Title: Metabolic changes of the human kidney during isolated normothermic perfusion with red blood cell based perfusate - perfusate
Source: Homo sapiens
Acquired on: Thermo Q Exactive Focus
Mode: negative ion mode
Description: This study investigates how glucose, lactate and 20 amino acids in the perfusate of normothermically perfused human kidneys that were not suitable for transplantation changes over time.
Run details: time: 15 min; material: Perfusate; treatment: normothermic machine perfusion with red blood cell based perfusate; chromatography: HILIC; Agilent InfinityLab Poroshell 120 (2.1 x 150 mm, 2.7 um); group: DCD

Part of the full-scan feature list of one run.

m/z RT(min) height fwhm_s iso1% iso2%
114.934 11.14 3.3e4 21 - -
165.014 11.15 2.8e5 12 - -
646.256 11.15 5.6e4 10 - -
166.509 11.15 5.3e4 13 - -
504.994 11.15 5.0e4 13 - -
358.143 11.15 4.7e4 9 - -
77.298 11.15 3.3e4 11 - -
660.069 11.15 8.2e4 10 - -
88.040 11.15 7.7e4 3 - -
494.550 11.15 3.6e4 9 - -
331.026 11.16 2.1e5 11 - -
157.021 11.16 1.5e5 7 - -
349.098 11.16 8.0e4 66 - -
643.089 11.16 6.7e4 7 - -
391.057 11.16 6.3e4 9 - -
411.020 11.16 4.6e4 5 - -
163.954 11.16 4.1e4 7 - -
335.035 11.16 3.8e4 5 - -
299.565 11.16 3.0e4 3 - -
161.045 11.16 2.0e5 18 - -
96.986 11.16 3.3e4 6 - -
311.169 11.16 3.2e4 18 - -
307.554 11.17 2.6e5 12 - -
201.025 11.17 1.2e5 8 - -
273.073 11.17 9.5e4 15 - -
321.041 11.17 7.3e4 6 - -
92.975 11.19 4.6e4 20 - -
290.946 11.19 4.4e4 4 - -
291.219 11.19 5.9e4 6 - -
290.954 11.19 5.6e4 4 - -
98.967 11.20 4.8e4 20 - -
122.033 11.20 4.5e4 7 - -
411.033 11.20 3.5e4 9 - -
369.060 11.20 3.2e4 12 - -
140.986 11.20 5.2e4 11 - -
169.976 11.20 4.9e4 12 - -
393.043 11.20 3.9e4 12 - -
247.093 11.21 1.6e5 13 17 -
294.091 11.21 6.5e4 14 - -
618.112 11.21 5.3e4 14 - -
377.024 11.21 4.4e4 5 - -
617.118 11.22 1.3e5 12 - -
721.066 11.22 9.5e4 10 31 -
638.095 11.22 4.3e4 5 - -
366.985 11.22 3.9e4 11 - -
681.047 11.22 3.2e4 4 - -
494.049 11.22 9.9e4 9 - -
425.017 11.22 7.8e4 11 - -
308.054 11.22 6.0e4 6 - -
332.028 11.22 5.4e4 11 - -
146.054 11.22 4.5e4 10 - -
244.001 11.22 4.2e4 12 - -
165.515 11.22 4.1e4 10 - -
291.212 11.22 4.1e4 6 - -
217.003 11.23 1.9e5 22 - -
472.573 11.23 8.4e4 10 45 -
340.021 11.23 4.0e4 9 - -
389.014 11.23 3.6e4 6 - -
946.145 11.23 3.1e4 12 - -
130.948 11.23 1.5e5 17 - -
422.045 11.23 3.8e4 14 - -
265.148 11.23 3.1e4 19 - -
311.019 11.24 5.9e4 11 - -
140.986 11.24 4.4e4 3 - -
293.176 11.24 3.3e4 32 - -
131.035 11.24 2.0e5 11 - -
163.956 11.24 4.2e4 6 - -
308.552 11.24 3.2e4 5 - -
88.040 11.25 6.3e4 23 - -
421.042 11.26 2.6e5 15 - -
159.078 11.27 6.7e4 6 - -
580.163 11.27 3.2e4 7 - -
370.061 11.27 3.2e4 13 - -
423.038 11.28 8.8e4 15 - -
386.040 11.28 5.9e4 6 - -
125.900 11.28 3.9e4 10 - -
186.986 11.28 3.4e4 10 - -
646.185 11.29 3.8e4 12 - -
833.194 11.30 5.7e4 11 - -
123.027 11.32 5.2e4 83 - -
119.001 11.32 4.9e4 12 - -
287.943 11.32 3.0e4 5 - -
154.062 11.32 9.7e4 27 - -
142.979 11.32 5.0e4 15 - -
166.014 11.32 4.3e4 23 - -
96.986 11.32 3.8e4 4 - -
417.099 11.32 3.0e4 12 - -
122.907 11.33 7.1e4 14 - -
159.078 11.33 6.6e4 9 - -
119.070 11.33 5.1e4 14 - -
460.084 11.33 3.4e4 14 - -
228.876 11.33 5.5e4 22 - -
122.032 11.33 3.5e4 2 - -
163.025 11.34 2.4e5 31 - -
461.980 11.34 1.9e5 11 - -
463.978 11.34 1.7e5 10 - -
96.977 11.34 3.7e4 18 - -
287.082 11.35 2.8e5 40 - -
418.031 11.35 1.3e5 11 - -
140.917 11.35 9.0e4 14 - -
142.996 11.35 6.2e4 30 - -
226.072 11.35 4.1e4 10 - -
228.004 11.35 3.9e4 23 - -
96.986 11.35 3.3e4 3 - -
175.036 11.35 6.2e4 11 - -
420.027 11.35 5.3e4 8 - -
125.900 11.35 4.3e4 11 - -
125.024 11.35 3.4e4 19 - -
171.006 11.36 2.3e5 13 - -
271.065 11.36 6.0e4 11 - -
304.067 11.36 3.9e4 16 - -
190.036 11.36 5.9e4 12 - -
310.054 11.36 3.1e4 10 - -
76.970 11.37 4.9e4 26 - -
198.077 11.37 3.0e4 12 - -
229.012 11.38 1.4e5 13 - -
388.999 11.38 7.4e4 9 - -
126.056 11.38 5.2e4 14 - -
525.144 11.38 4.6e4 9 - -
615.174 11.38 3.5e4 23 - -
577.152 11.38 3.0e4 8 - -
566.157 11.38 7.4e4 7 33 -
364.055 11.38 3.8e4 28 - -
462.984 11.38 3.7e4 8 - -
144.066 11.38 3.1e4 16 - -
861.267 11.39 1.6e5 9 33 14
539.138 11.39 5.0e4 7 - -
184.994 11.39 4.9e4 28 - -
505.166 11.41 1.7e5 9 - -
645.186 11.41 7.6e4 12 - -
566.190 11.41 6.7e4 10 - -
221.066 11.41 5.3e4 22 - -
245.015 11.41 5.1e4 81 - -
790.244 11.41 1.4e5 9 34 -
549.167 11.41 7.8e4 9 - -
167.983 11.41 7.4e4 38 - -
555.154 11.41 6.7e4 25 - -
1007.321 11.41 4.9e4 6 - -
585.164 11.41 4.6e4 8 - -
122.025 11.41 4.2e4 38 - -
232.979 11.41 4.1e4 25 - -
331.114 11.41 3.6e4 10 - -
229.002 11.41 3.2e4 29 - -
110.985 11.42 7.4e4 18 - -
296.038 11.42 4.9e4 6 - -
122.033 11.42 3.3e4 5 - -
679.123 11.42 3.1e4 11 - -
96.976 11.43 1.2e5 27 - -
100.985 11.43 5.6e4 24 - -
316.116 11.44 7.1e4 10 - -
119.001 11.44 4.5e4 2 - -
156.005 11.44 1.1e5 194 - -
348.104 11.46 1.5e5 67 - -
373.065 11.46 8.3e4 10 - -
189.004 11.46 4.2e4 16 - -
427.007 11.46 4.1e4 11 - -
98.972 11.47 1.9e5 20 - -
140.986 11.47 4.5e4 7 - -
214.048 11.47 4.3e4 11 - -
431.016 11.47 3.8e4 7 - -
225.008 11.48 3.2e4 12 - -
96.986 11.49 3.1e4 4 - -
271.093 11.50 1.6e5 9 15 -
119.070 11.50 5.0e4 9 - -
125.900 11.50 4.4e4 6 - -
386.049 11.50 1.4e5 9 12 -
371.083 11.50 6.0e4 18 - -
576.190 11.50 4.3e4 9 - -
147.946 11.50 3.4e4 41 - -
168.050 11.51 9.7e4 74 - -
210.910 11.51 3.9e4 11 - -
216.854 11.52 1.2e5 5 - -
95.980 11.52 8.0e4 32 - -
217.854 11.52 3.3e4 4 - -
167.057 11.52 1.2e5 73 - -
723.198 11.52 8.2e4 9 - -
602.142 11.52 7.2e4 10 - -
157.006 11.52 7.1e4 124 - -
311.086 11.52 6.3e4 9 - -
210.992 11.52 4.9e4 19 - -
270.878 11.53 4.1e4 7 - -
446.014 11.53 3.2e4 9 - -
140.986 11.53 5.2e4 8 - -
159.078 11.54 3.8e4 5 - -
388.065 11.54 3.5e4 5 - -
290.088 11.55 2.0e5 10 - -
195.906 11.55 1.0e5 7 - -
306.083 11.55 4.6e4 9 - -
272.876 11.55 4.5e4 7 - -
204.015 11.55 3.3e4 5 - -
464.022 11.55 3.2e4 7 - -
284.919 11.55 3.0e4 8 - -
196.976 11.55 2.5e5 11 - -
274.872 11.55 1.9e5 5 - -
315.041 11.55 9.7e4 25 - -
175.024 11.55 8.6e4 6 - -
189.088 11.55 4.3e4 9 - -
314.880 11.55 3.5e4 4 - -
275.872 11.55 3.2e4 5 - -
254.913 11.56 2.1e5 5 - -
